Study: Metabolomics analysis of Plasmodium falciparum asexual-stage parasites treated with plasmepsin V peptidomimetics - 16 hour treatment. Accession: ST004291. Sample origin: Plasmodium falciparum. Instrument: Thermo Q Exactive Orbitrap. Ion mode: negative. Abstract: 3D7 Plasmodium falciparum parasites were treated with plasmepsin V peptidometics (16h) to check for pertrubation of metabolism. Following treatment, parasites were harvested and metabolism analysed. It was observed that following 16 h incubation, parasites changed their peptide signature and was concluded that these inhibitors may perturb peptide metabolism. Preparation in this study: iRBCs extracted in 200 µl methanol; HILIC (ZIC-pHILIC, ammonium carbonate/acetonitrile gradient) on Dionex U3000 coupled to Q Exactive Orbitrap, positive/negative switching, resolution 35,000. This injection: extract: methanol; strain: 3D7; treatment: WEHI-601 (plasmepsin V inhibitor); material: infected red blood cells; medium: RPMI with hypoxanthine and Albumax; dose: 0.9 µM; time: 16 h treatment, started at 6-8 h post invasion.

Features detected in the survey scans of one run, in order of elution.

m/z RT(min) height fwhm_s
757.623 15.59 4.8e4 13
900.600 15.59 4.6e4 12
339.819 15.59 4.5e4 11
782.544 15.60 1.1e5 13
362.861 15.60 8.2e4 24
378.770 15.60 7.1e4 44
593.663 15.60 7.0e4 5
556.372 15.62 2.3e5 15
500.772 15.62 1.3e5 35
174.924 15.62 1.1e5 41
279.903 15.62 9.8e4 17
241.948 15.62 8.8e4 11
236.900 15.62 5.1e4 7
579.771 15.62 4.7e4 6
158.912 15.62 4.5e4 26
218.914 15.63 2.8e5 57
598.731 15.63 2.2e5 47
738.643 15.63 1.5e5 39
836.603 15.63 1.2e5 49
600.729 15.63 1.0e5 35
197.958 15.63 9.9e4 12
798.645 15.63 9.2e4 19
607.685 15.63 6.9e4 10
479.816 15.63 6.6e4 11
354.828 15.63 6.4e4 23
441.860 15.63 5.6e4 10
417.816 15.63 5.3e4 12
160.002 15.65 2.5e5 16
240.857 15.65 1.9e5 51
247.034 15.65 1.6e5 11
650.598 15.65 1.4e5 54
340.814 15.65 1.2e5 45
379.860 15.65 1.1e5 11
141.991 15.65 8.2e4 16
320.844 15.65 8.2e4 34
540.726 15.65 6.4e4 24
687.666 15.65 6.3e4 27
626.664 15.65 6.3e4 18
663.620 15.65 5.5e4 10
570.650 15.65 4.9e4 7
750.557 15.67 1.1e5 47
341.904 15.67 6.9e4 8
233.934 15.67 6.2e4 14
713.599 15.67 5.6e4 4
695.620 15.67 5.3e4 8
229.012 15.68 1.7e5 16
330.204 15.68 8.7e4 14
655.665 15.68 7.7e4 5
800.643 15.68 5.8e4 11
514.683 15.70 2.4e5 54
432.738 15.70 2.1e5 48
141.974 15.70 8.6e4 9
455.751 15.70 6.2e4 5
483.185 15.70 5.7e4 7
1076.468 15.70 4.7e4 13
736.645 15.71 2.3e5 49
392.784 15.71 1.5e5 44
752.555 15.71 8.8e4 15
700.687 15.71 6.5e4 12
788.514 15.71 6.4e4 13
705.644 15.71 6.1e4 14
179.929 15.71 5.7e4 21
677.644 15.71 5.4e4 7
256.870 15.73 1.7e5 41
698.689 15.73 1.2e5 35
756.623 15.73 9.4e4 12
694.623 15.73 6.3e4 5
156.920 15.73 6.0e4 38
375.777 15.73 6.0e4 13
775.600 15.73 4.9e4 8
645.644 15.73 4.9e4 14
588.707 15.73 4.9e4 9
744.599 15.73 4.7e4 8
838.601 15.75 9.4e4 23
814.555 15.75 9.4e4 41
182.931 15.75 8.3e4 50
724.624 15.75 5.8e4 13
117.963 15.76 2.5e5 86
712.601 15.78 1.9e5 46
525.707 15.78 1.3e5 14
850.514 15.78 1.1e5 31
624.667 15.78 1.0e5 15
568.653 15.78 9.0e4 43
605.687 15.78 8.9e4 24
874.559 15.78 8.1e4 47
644.644 15.78 7.5e4 12
236.836 15.78 7.3e4 6
755.626 15.78 5.7e4 9
516.683 15.78 5.4e4 24
613.646 15.78 5.0e4 10
116.951 15.79 1.5e5 33
116.952 15.79 1.2e5 40
160.935 15.79 1.1e5 11
276.854 15.79 1.1e5 69
806.599 15.79 6.5e4 11
693.626 15.79 6.3e4 8
794.585 15.79 5.6e4 6
658.666 15.79 4.7e4 8
662.627 15.79 4.6e4 9
134.970 15.81 1.0e5 87
